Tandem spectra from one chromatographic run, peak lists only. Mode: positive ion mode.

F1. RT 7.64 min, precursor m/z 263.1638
|mass/charge|int [%]|
|-----|-----|
|81.0700|3|
|83.0493|2|
|95.0492|2|
|105.0699|3|
|107.0855|3|
|119.0855|7|
|121.1011|2|
|125.0598|2|
|133.1012|6|
|135.0804|4|
|143.0856|3|
|145.1012|2|
|147.0805|12|
|157.1012|4|
|159.1168|5|
|161.0961|10|
|163.0754|3|
|175.1481|2|
|179.1068|2|
|185.1325|5|
|189.0910|9|
|199.1476|2|
|203.1432|9|
|207.1016|10|
|217.1583|2|
|227.1435|2|
|245.1535|7|
|263.1638|100|

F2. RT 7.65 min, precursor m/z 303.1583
|mass/charge|int [%]|
|-----|-----|
|81.0700|10|
|105.0698|11|
|107.0855|15|
|119.0856|12|
|147.0802|10|
|157.1014|14|
|159.0806|12|
|171.1166|17|
|173.0961|17|
|183.1169|13|
|187.0750|19|
|197.1321|12|
|199.1115|10|
|201.1272|14|
|205.0858|9|
|215.1071|15|
|215.1439|10|
|225.0913|10|
|225.1266|18|
|239.1432|11|
|243.1024|13|
|243.1383|22|
|247.0960|37|
|257.1543|22|
|261.1485|10|
|285.1133|9|
|285.1482|69|
|303.1580|100|

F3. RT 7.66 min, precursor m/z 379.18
|mass/charge|int [%]|
|-----|-----|
|107.0855|55|
|133.1013|54|
|135.0805|44|
|157.1010|47|
|173.0962|45|
|179.1064|52|
|199.1114|52|
|213.1276|60|
|217.1224|46|
|241.1221|62|
|255.1380|71|
|259.1325|47|
|269.1532|61|
|273.1474|69|
|283.1320|68|
|283.1685|50|
|287.1270|48|
|287.1636|44|
|301.1427|95|
|301.1799|47|
|315.1582|93|
|319.1551|53|
|333.1690|52|
|341.2043|58|
|343.1540|85|
|347.1494|47|
|361.1640|100|
|361.2010|44|

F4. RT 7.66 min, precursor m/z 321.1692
|mass/charge|int [%]|
|-----|-----|
|91.0541|15|
|107.0855|15|
|119.0856|15|
|131.0857|14|
|133.1010|17|
|145.1013|17|
|149.0960|14|
|157.1012|16|
|159.1166|17|
|171.1169|17|
|173.0962|17|
|173.1326|16|
|174.1279|25|
|187.1118|14|
|197.1324|15|
|201.0909|15|
|201.1275|25|
|215.1070|14|
|215.1432|21|
|229.1230|20|
|243.1384|35|
|257.1530|33|
|261.1486|27|
|275.1641|32|
|285.1479|27|
|289.1435|20|
|303.1588|52|
|321.1685|100|

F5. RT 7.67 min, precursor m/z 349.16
|mass/charge|int [%]|
|-----|-----|
|107.0855|24|
|119.0858|27|
|123.0807|23|
|157.1014|23|
|169.1013|19|
|171.1167|34|
|173.0957|19|
|197.1327|22|
|215.1066|22|
|225.1269|23|
|229.1219|30|
|243.1382|34|
|252.2316|32|
|257.1165|20|
|257.1544|26|
|271.1321|36|
|271.1682|22|
|285.1479|35|
|285.1841|26|
|289.1432|27|
|303.1586|33|
|303.1943|19|
|311.3054|52|
|313.1425|21|
|317.1376|21|
|331.1534|43|
|331.1898|45|
|349.1633|100|

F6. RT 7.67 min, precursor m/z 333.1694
|mass/charge|int [%]|
|-----|-----|
|107.0855|18|
|109.0647|20|
|119.0857|17|
|133.1013|17|
|135.0805|14|
|145.1015|19|
|157.1011|22|
|159.1167|16|
|161.0964|15|
|171.1172|19|
|187.1116|18|
|195.1167|16|
|199.1119|21|
|213.1282|22|
|227.1070|14|
|227.1426|24|
|241.1589|16|
|245.1535|15|
|255.1379|35|
|269.1535|32|
|273.1136|17|
|273.1490|28|
|287.1638|39|
|297.1476|15|
|297.1839|15|
|315.1581|49|
|315.1963|33|
|333.1690|100|

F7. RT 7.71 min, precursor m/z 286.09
|mass/charge|int [%]|
|-----|-----|
|182.0496|15|
|194.0496|59|
|248.0966|2|
|250.1120|100|
|254.0380|2|
|268.2054|5|
|286.0931|8|

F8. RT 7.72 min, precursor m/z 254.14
|mass/charge|int [%]|
|-----|-----|
|83.0594|2|
|91.0313|3|
|198.0808|100|

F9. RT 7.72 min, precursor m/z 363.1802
|mass/charge|int [%]|
|-----|-----|
|107.0856|16|
|119.0856|16|
|135.0804|16|
|137.0601|15|
|157.1011|15|
|159.1169|20|
|173.0965|17|
|173.1327|14|
|175.1122|16|
|197.1321|15|
|199.1122|14|
|211.1482|14|
|215.1079|13|
|229.1223|18|
|243.1381|19|
|253.1222|17|
|257.1554|23|
|267.1376|17|
|271.1689|18|
|281.1537|14|
|285.1482|26|
|299.1643|28|
|303.1589|17|
|317.1746|35|
|327.1587|29|
|331.1540|20|
|345.1696|47|
|363.1800|100|

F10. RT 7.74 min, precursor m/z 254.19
|mass/charge|int [%]|
|-----|-----|
|83.0604|1|
|87.0441|1|
|91.0325|1|
|172.0968|1|
|198.0807|23|
|210.1273|1|
|224.1437|1|
|225.1511|1|
|239.1666|1|
|254.1900|100|

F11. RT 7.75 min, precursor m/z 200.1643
|mass/charge|int [%]|
|-----|-----|
|79.0544|7|
|81.0700|100|
|83.0857|7|
|85.0649|50|
|91.0541|11|
|93.0700|6|
|95.0855|96|
|97.0649|9|
|97.1011|2|
|99.0802|10|
|105.0700|15|
|107.0855|7|
|119.0855|13|
|121.1012|13|
|123.1168|18|
|128.9507|6|
|135.1169|2|
|137.1321|9|
|147.1168|60|
|165.1274|43|
|183.1380|22|
|200.1637|8|

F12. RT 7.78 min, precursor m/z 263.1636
|mass/charge|int [%]|
|-----|-----|
|81.0700|4|
|93.0699|4|
|105.0700|3|
|107.0853|4|
|119.0854|6|
|133.1015|8|
|135.0802|4|
|137.0962|5|
|143.0854|4|
|145.1013|4|
|147.0801|7|
|149.0962|4|
|157.1013|4|
|159.1170|5|
|161.0961|9|
|171.1165|5|
|175.1118|4|
|185.1328|5|
|189.0910|8|
|189.1276|4|
|203.1062|8|
|203.1434|7|
|207.1014|6|
|217.1223|6|
|217.1587|3|
|245.1174|6|
|245.1535|12|
|263.1632|100|

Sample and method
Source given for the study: environmental samples
Acquired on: Q Exactive
Preparation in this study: Dissolved organic matter extracted by solid phase extraction (PPL); untargeted LC-MS/MS on a Q Exactive.
Study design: Coral reef dissolved organic matter was extracted from incubation experiments in Hawaii and analysed by untargeted LC-MS/MS. The design likely compares incubations with different benthic organisms and water sources.
Sample: setting: coral reef incubation experiment; extract: solid phase extraction PPL; material: coral reef dissolved organic matter (PPL extract)
Title: Coral reef DOM - REACTOME Hawaii 2017
